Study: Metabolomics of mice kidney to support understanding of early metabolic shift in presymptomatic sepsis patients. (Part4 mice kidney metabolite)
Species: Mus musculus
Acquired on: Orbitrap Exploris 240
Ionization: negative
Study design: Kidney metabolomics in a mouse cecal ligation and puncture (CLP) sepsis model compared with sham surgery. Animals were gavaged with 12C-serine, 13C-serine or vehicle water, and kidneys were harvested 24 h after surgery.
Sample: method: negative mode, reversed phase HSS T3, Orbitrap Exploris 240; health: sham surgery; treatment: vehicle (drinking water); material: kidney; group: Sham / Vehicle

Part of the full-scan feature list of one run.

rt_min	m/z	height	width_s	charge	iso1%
8.77	171.947	1.0e5	3	-	-
8.77	385.164	6.9e4	3	-	-
8.78	616.272	7.5e4	5	-	-
8.79	547.204	3.4e5	6	-	-
8.79	693.210	2.9e5	5	-	-
8.79	527.275	1.9e5	5	-	-
8.79	561.232	1.4e5	5	-	-
8.79	677.238	1.1e5	5	-	-
8.79	683.255	1.0e5	5	-	-
8.79	376.891	9.8e4	11	-	-
8.79	136.863	9.5e4	6	-	-
8.79	715.200	9.0e4	5	-	-
8.79	695.212	8.3e4	5	-	-
8.79	647.131	7.8e4	4	-	-
8.80	536.171	5.3e5	5	-	-
8.80	579.218	3.7e5	5	1	28
8.80	456.304	3.5e5	3	-	-
8.80	496.284	3.4e5	3	1	27
8.80	132.868	3.1e5	7	-	-
8.80	538.166	2.6e5	5	-	-
8.80	339.200	2.2e5	5	-	-
8.80	609.251	1.9e5	5	-	-
8.80	620.222	1.6e5	5	1	38
8.80	709.466	1.6e5	3	-	-
8.80	553.211	1.2e5	5	-	-
8.80	647.205	1.2e5	5	-	-
8.80	390.906	1.2e5	7	-	-
8.80	229.937	1.1e5	6	-	-
8.80	353.200	1.1e5	3	-	-
8.80	102.828	8.9e4	3	-	-
8.80	944.518	8.8e4	3	-	-
8.80	669.161	8.5e4	3	-	-
8.80	509.236	8.4e4	3	-	-
8.80	186.113	7.2e4	6	-	-
8.80	615.194	7.2e4	5	-	-
8.80	551.197	7.2e4	3	-	-
8.81	625.223	5.6e5	5	1	26
8.81	543.257	4.4e5	3	1	38
8.81	410.299	3.7e5	4	-	-
8.81	541.263	3.5e5	4	1	24
8.81	913.586	3.2e5	3	1	50
8.81	421.226	3.1e5	5	1	17
8.81	537.176	3.0e5	4	-	-
8.81	861.595	2.8e5	3	-	-
8.81	737.498	2.2e5	3	1	43
8.81	523.289	2.2e5	3	1	38
8.81	565.239	2.0e5	5	1	41
8.81	494.228	2.0e5	4	1	34
8.81	501.202	1.9e5	4	-	-
8.81	539.173	1.9e5	4	-	-
8.81	403.953	1.9e5	7	1	25
8.81	110.976	1.8e5	4	-	-
8.81	530.204	1.8e5	4	-	-
8.81	598.239	1.8e5	3	-	-
8.81	265.148	1.7e5	4	-	-
8.81	203.087	1.6e5	4	-	-
8.81	703.166	1.6e5	4	1	34
8.81	188.942	1.6e5	7	-	-
8.81	906.540	1.4e5	3	-	-
8.81	822.612	1.4e5	3	-	-
8.81	93.957	1.3e5	3	-	-
8.81	157.931	1.1e5	7	-	-
8.81	495.266	1.0e5	4	-	-
8.81	159.869	9.9e4	5	-	-
8.81	629.220	9.8e4	5	-	-
8.81	687.193	9.2e4	5	-	-
8.81	572.147	9.0e4	4	-	-
8.81	874.532	8.4e4	3	-	-
8.81	203.074	8.3e4	3	-	-
8.81	102.826	7.0e4	3	-	-
8.81	175.942	6.9e4	11	-	-
8.81	555.195	6.8e4	3	-	-
8.81	655.166	6.5e4	4	-	-
8.82	657.161	4.4e5	5	1	28
8.82	624.215	2.1e5	5	-	-
8.82	455.187	1.9e5	4	-	-
8.82	725.148	1.9e5	5	3	114
8.82	469.264	1.5e5	5	-	-
8.82	113.989	1.4e5	8	-	-
8.82	694.213	1.2e5	5	-	-
8.82	574.145	1.1e5	4	-	-
8.82	793.136	1.0e5	5	-	-
8.82	611.156	9.8e4	4	-	-
8.82	537.251	7.6e4	4	-	-
8.82	146.966	7.3e4	23	-	-
8.82	131.944	7.0e4	7	-	-
8.82	101.981	6.5e4	8	-	-
8.82	442.166	6.4e4	5	-	-
8.83	615.268	2.2e5	7	-	-
8.83	445.149	1.8e5	3	-	-
8.83	394.152	1.7e5	3	-	-
8.83	559.176	1.6e5	6	-	-
8.83	761.199	1.3e5	5	-	-
8.83	692.204	1.3e5	6	-	-
8.83	560.182	1.2e5	5	-	-
8.83	300.920	9.5e4	9	-	-
8.83	755.180	8.3e4	5	-	-
8.83	633.226	7.9e4	5	-	-
8.84	548.196	2.3e5	6	1	57
8.84	255.929	1.4e5	8	-	-
8.84	171.947	9.0e4	3	-	-
8.85	446.162	1.2e5	3	-	-
8.85	436.132	1.1e5	3	-	-
8.85	300.067	8.4e4	3	-	-
8.92	457.099	9.0e4	7	-	-
8.93	379.156	2.9e5	7	1	23
8.93	544.998	1.8e5	3	1	34
8.93	183.856	1.4e5	8	-	-
8.93	201.867	9.3e4	3	-	-
8.93	530.024	9.3e4	3	-	-
8.93	600.007	8.6e4	3	-	-
8.93	511.963	8.5e4	3	-	-
8.93	525.087	8.2e4	6	-	-
8.93	513.960	6.5e4	3	-	-
8.93	661.062	6.5e4	5	-	-
8.94	119.908	3.3e5	18	-	-
8.94	447.144	1.3e5	6	-	-
8.94	200.859	1.2e5	9	-	-
8.94	312.837	6.5e4	4	-	-
8.95	396.146	9.3e4	7	-	-
8.97	219.951	1.1e5	10	-	-
8.97	106.944	7.0e4	13	-	-
8.98	223.901	9.6e4	9	-	-
8.98	593.075	7.2e4	9	-	-
9.01	462.878	8.1e4	17	-	-
9.04	421.188	6.4e4	3	-	-
9.04	438.178	6.4e4	3	-	-
9.05	408.101	1.9e5	4	-	-
9.05	418.130	1.2e5	4	-	-
9.05	128.878	9.9e4	17	-	-
9.05	398.072	9.7e4	4	-	-
9.05	400.069	6.7e4	3	-	-
9.06	138.907	9.9e4	70	-	-
9.07	393.249	4.7e5	4	1	19
9.07	472.109	4.6e5	5	1	26
9.07	495.115	2.4e5	5	1	27
9.07	459.139	2.3e5	5	1	26
9.07	482.138	1.2e5	5	-	-
9.07	367.906	9.7e4	62	-	-
9.07	550.126	6.8e4	4	-	-
9.08	514.148	1.4e5	5	-	-
9.14	102.949	3.3e5	47	-	-
9.14	443.332	3.2e5	4	1	27
9.14	532.220	1.4e5	4	-	-
9.14	542.249	1.4e5	3	1	31
9.14	223.902	8.8e4	10	-	-
9.14	219.951	8.0e4	13	-	-
9.14	522.192	7.2e4	3	-	-
9.14	92.920	6.6e4	49	-	-
9.16	326.830	2.6e5	248	-	-
9.16	489.214	1.9e5	4	-	-
9.16	557.201	1.4e5	3	-	-
9.16	506.204	1.2e5	4	-	-
9.24	102.934	8.3e4	172	-	-
9.26	398.072	4.5e5	3	1	17
9.26	408.101	3.0e5	4	1	22
9.26	373.204	1.5e5	4	-	-
9.26	421.078	1.3e5	3	-	-
9.26	430.130	1.2e5	3	-	-
9.26	709.990	1.1e5	3	-	-
9.26	520.161	1.1e5	5	-	-
9.26	223.902	8.4e4	8	-	-
9.26	510.133	7.7e4	5	-	-
9.26	480.103	7.6e4	3	-	-
9.27	418.130	1.1e5	3	-	-
9.30	250.145	7.2e4	4	-	-
9.32	371.292	6.7e4	4	-	-
9.33	618.763	1.6e5	230	-	-
9.34	485.279	4.2e5	4	1	28
9.40	544.268	1.9e5	4	1	39
9.40	361.166	8.9e4	4	-	-
9.41	529.305	3.2e5	4	1	34
9.41	482.166	3.0e5	10	1	26
9.41	607.090	7.2e4	5	-	-
9.41	794.085	7.0e4	10	-	-
9.42	393.172	3.5e5	7	-	-
9.42	492.195	2.2e5	10	1	27
9.42	461.159	1.4e5	7	1	30
9.42	502.224	1.1e5	11	-	-
9.42	410.162	1.1e5	7	-	-
9.42	471.115	1.0e5	7	-	-
9.42	505.172	9.6e4	10	-	-
9.42	539.102	9.0e4	8	-	-
9.44	187.861	6.7e4	41	-	-
9.44	675.077	6.4e4	6	-	-
9.47	573.332	2.2e5	3	1	31
9.50	686.752	7.2e4	29	-	-
9.52	617.358	1.6e5	3	1	22
9.52	219.951	1.1e5	35	-	-
9.55	133.907	1.5e5	56	-	-
9.57	661.384	8.6e4	3	-	-
9.60	223.901	1.1e5	26	-	-
9.69	462.878	9.2e4	144	-	-
9.80	223.901	8.4e4	5	-	-
9.93	337.206	4.8e5	4	1	18
9.97	476.776	1.4e5	105	-	-
9.98	606.039	5.3e5	4	1	49
9.98	596.010	2.9e5	4	1	42
10.01	407.187	1.5e5	5	-	-
10.01	524.278	1.1e5	4	-	-
10.02	123.902	2.1e5	75	-	-
10.02	223.901	1.1e5	25	-	-
10.03	134.895	5.6e5	3	-	-
10.03	588.331	5.4e5	4	1	28
10.03	527.807	5.4e5	4	-	-
10.03	116.929	5.2e5	3	-	-
10.03	102.932	4.4e5	3	-	-
10.03	201.867	4.1e5	3	-	-
10.03	158.939	3.8e5	3	-	-
10.03	241.914	3.7e5	3	-	-
10.03	99.926	3.7e5	3	-	-
10.03	235.827	3.5e5	4	-	-
10.03	119.908	3.5e5	28	-	-
10.03	259.872	3.3e5	3	-	-
10.03	350.858	3.2e5	6	-	-
10.03	184.856	2.6e5	3	-	-
10.03	525.808	2.4e5	3	-	-
10.03	142.929	2.4e5	3	-	-
10.03	114.949	2.4e5	3	-	-
10.03	219.952	2.1e5	8	-	-
10.03	202.929	2.1e5	4	-	-
10.03	498.786	2.0e5	3	-	-
10.03	262.858	2.0e5	5	-	-
10.03	225.799	2.0e5	3	-	-
10.03	312.836	2.0e5	4	-	-
10.03	136.892	1.9e5	4	-	-
10.03	597.790	1.7e5	4	-	-
10.03	561.865	1.7e5	6	-	-
10.03	83.931	1.6e5	3	-	-
10.03	231.870	1.6e5	3	-	-
10.03	197.924	1.5e5	3	-	-
10.03	656.715	1.5e5	3	-	-
10.03	222.950	1.4e5	27	-	-
10.03	116.921	1.3e5	4	-	-
10.03	203.087	1.3e5	4	-	-
10.03	229.937	1.3e5	3	-	-
10.03	601.765	1.2e5	3	1	47
10.03	390.872	1.1e5	3	-	-
10.03	321.872	1.1e5	5	-	-
10.03	406.862	1.0e5	4	-	-
10.03	237.931	9.5e4	3	-	-
10.03	174.951	9.0e4	8	-	-
10.03	185.947	8.3e4	8	-	-
10.03	162.934	8.3e4	3	-	-
10.03	215.934	8.1e4	5	-	-
10.03	203.074	7.2e4	7	-	-
10.05	328.098	5.1e5	4	1	19
10.05	500.279	3.2e5	4	1	25
10.05	318.069	7.8e4	3	-	-
10.05	390.098	7.7e4	3	-	-
10.06	341.076	1.5e5	4	-	-
10.13	219.951	7.8e4	7	-	-
10.24	381.232	3.0e5	4	-	-
10.25	312.851	7.1e4	64	-	-
10.26	223.902	1.1e5	9	-	-
10.35	223.901	1.0e5	9	-	-
10.35	222.841	7.0e4	11	-	-
10.37	394.890	3.7e5	177	-	-
10.42	397.138	7.6e4	10	-	-
10.44	425.258	1.9e5	4	1	20
10.49	670.780	7.2e4	10	-	-
10.52	200.859	5.0e5	3	-	-
10.52	529.802	4.2e5	3	-	-
10.52	132.923	2.1e5	3	-	-
10.52	338.874	1.9e5	3	-	-
10.52	515.823	1.6e5	3	-	-
10.52	498.785	1.1e5	3	-	-
10.52	223.901	9.8e4	8	-	-
10.52	660.709	9.0e4	5	-	-
10.52	350.857	9.0e4	4	-	-
10.57	469.284	1.3e5	4	1	20
10.62	98.939	3.6e5	3	-	-
10.62	200.859	3.5e5	3	-	-
10.62	132.923	3.4e5	4	-	-
10.62	219.951	2.0e5	10	-	-
10.62	102.932	2.0e5	3	-	-
10.62	158.939	1.3e5	3	-	-
10.62	223.901	1.2e5	16	-	-
10.62	174.926	1.1e5	4	-	-
10.62	114.949	9.3e4	3	-	-
10.62	350.858	9.0e4	4	-	-
10.62	500.785	8.2e4	7	-	-
10.62	142.929	8.1e4	5	-	-
10.62	175.962	7.7e4	5	-	-
10.63	436.132	1.0e5	5	-	-
10.65	426.104	1.1e5	5	-	-
10.66	428.100	7.1e4	5	-	-
10.66	171.886	6.6e4	61	-	-
10.69	513.311	8.7e4	4	-	-
10.77	312.836	1.1e5	7	-	-
10.78	321.211	7.1e4	5	-	-
10.88	349.836	1.4e5	119	-	-
10.89	223.901	9.3e4	9	-	-
11.02	223.900	9.3e4	9	-	-
11.06	566.347	8.6e4	7	-	-
11.19	223.902	1.1e5	13	-	-
11.26	223.901	9.6e4	3	-	-
11.31	223.901	1.2e5	34	-	-
11.33	175.962	7.6e4	12	-	-
11.38	304.915	6.8e4	14	-	-
11.51	133.907	1.8e5	198	-	-
11.52	183.856	3.1e5	3	-	-
11.52	212.911	3.0e5	3	-	-
11.52	338.874	2.5e5	3	-	-
11.52	515.823	2.5e5	3	-	-
11.52	500.784	1.6e5	5	-	-
11.52	201.867	1.5e5	3	-	-
11.52	219.951	1.5e5	31	-	-
11.52	527.808	1.4e5	5	-	-
11.52	235.827	1.3e5	4	-	-
11.52	498.785	1.2e5	4	-	-
11.52	406.862	1.2e5	3	-	-
11.52	199.851	1.2e5	4	-	-
11.52	350.858	1.0e5	3	-	-
11.52	237.931	9.9e4	5	-	-
11.52	158.939	9.8e4	3	-	-
11.52	561.865	9.7e4	5	-	-
11.52	229.862	9.4e4	3	-	-
11.52	114.949	7.4e4	7	-	-
11.52	223.951	6.9e4	18	-	-
11.52	131.935	6.5e4	18	-	-
11.52	227.796	6.3e4	6	-	-
11.61	312.836	1.3e5	3	-	-
11.71	219.951	1.2e5	10	-	-
11.75	680.058	1.4e5	6	1	60
11.77	119.908	4.1e5	117	-	-
11.77	670.029	7.9e4	5	1	53
11.77	227.796	6.3e4	4	-	-
11.88	223.901	1.0e5	10	-	-
11.94	233.861	8.8e4	222	-	-
11.97	462.878	7.0e4	28	-	-
11.99	223.901	1.1e5	9	-	-
12.03	482.790	1.1e5	220	-	-
12.05	356.129	7.1e4	5	-	-
12.07	219.951	1.1e5	21	-	-
12.19	132.923	5.6e5	3	-	-
12.19	99.926	5.3e5	3	-	-
12.19	183.856	4.4e5	3	-	-
12.19	119.908	4.4e5	48	-	-
12.19	102.932	3.8e5	3	-	-
12.19	338.874	3.6e5	3	-	-
12.19	212.911	3.4e5	3	-	-
12.19	515.823	2.9e5	3	-	-
12.19	158.939	2.6e5	3	-	-
12.19	199.851	2.0e5	3	-	-
12.19	114.949	1.8e5	3	-	-
12.19	219.951	1.8e5	7	-	-
12.19	142.929	1.7e5	3	-	-
12.19	147.947	1.7e5	3	-	-
12.19	83.931	1.6e5	3	-	-
12.19	201.867	1.5e5	3	-	-
12.19	235.827	1.5e5	3	-	-
12.19	660.709	1.5e5	5	-	-
12.19	350.858	1.3e5	3	-	-
12.19	561.865	1.3e5	4	-	-
12.19	229.862	1.3e5	3	-	-
12.19	259.872	1.3e5	3	-	-
12.19	498.785	1.2e5	5	-	-
12.19	262.858	1.2e5	3	-	-
12.19	527.807	1.1e5	5	-	-
12.19	136.892	1.0e5	5	-	-
12.19	223.901	9.9e4	8	-	-
12.19	86.947	9.6e4	3	-	-
12.19	175.962	9.2e4	3	-	-
12.19	462.878	6.7e4	13	-	-
12.26	219.951	1.0e5	11	-	-
12.34	237.873	6.7e4	210	-	-
12.40	464.164	1.7e5	6	1	37
12.40	474.192	1.4e5	7	1	24
12.41	219.951	1.1e5	15	-	-
12.42	454.135	1.3e5	6	-	-
12.42	456.131	7.1e4	7	-	-
12.44	223.901	1.2e5	17	-	-
12.50	322.878	1.1e5	86	-	-
12.60	304.914	6.5e4	4	-	-
12.61	223.901	1.1e5	13	-	-
12.66	462.878	7.4e4	31	-	-
12.69	223.902	9.9e4	11	-	-
12.73	230.843	1.3e5	219	-	-
12.77	161.850	1.6e5	177	-	-
12.94	223.902	1.1e5	27	-	-
12.96	229.862	4.9e5	3	-	-
12.96	119.908	4.8e5	9	-	-
12.96	142.929	4.5e5	3	-	-
12.96	130.937	4.3e5	4	-	-
12.96	116.921	4.1e5	4	-	-
12.96	312.836	4.1e5	3	1	19
12.96	219.952	4.0e5	3	-	-
12.96	262.858	3.8e5	3	-	-
12.96	184.856	3.8e5	3	-	-
12.96	241.914	3.7e5	4	-	-
12.96	297.864	3.5e5	3	-	-
12.96	236.929	3.3e5	6	-	-
12.96	83.931	3.2e5	4	-	-
12.96	131.951	2.9e5	4	-	-
12.96	237.824	2.8e5	3	-	-
12.96	225.799	2.8e5	3	-	-
12.96	238.937	2.7e5	7	-	-
12.96	525.809	2.6e5	4	-	-
12.96	498.785	2.5e5	4	-	-
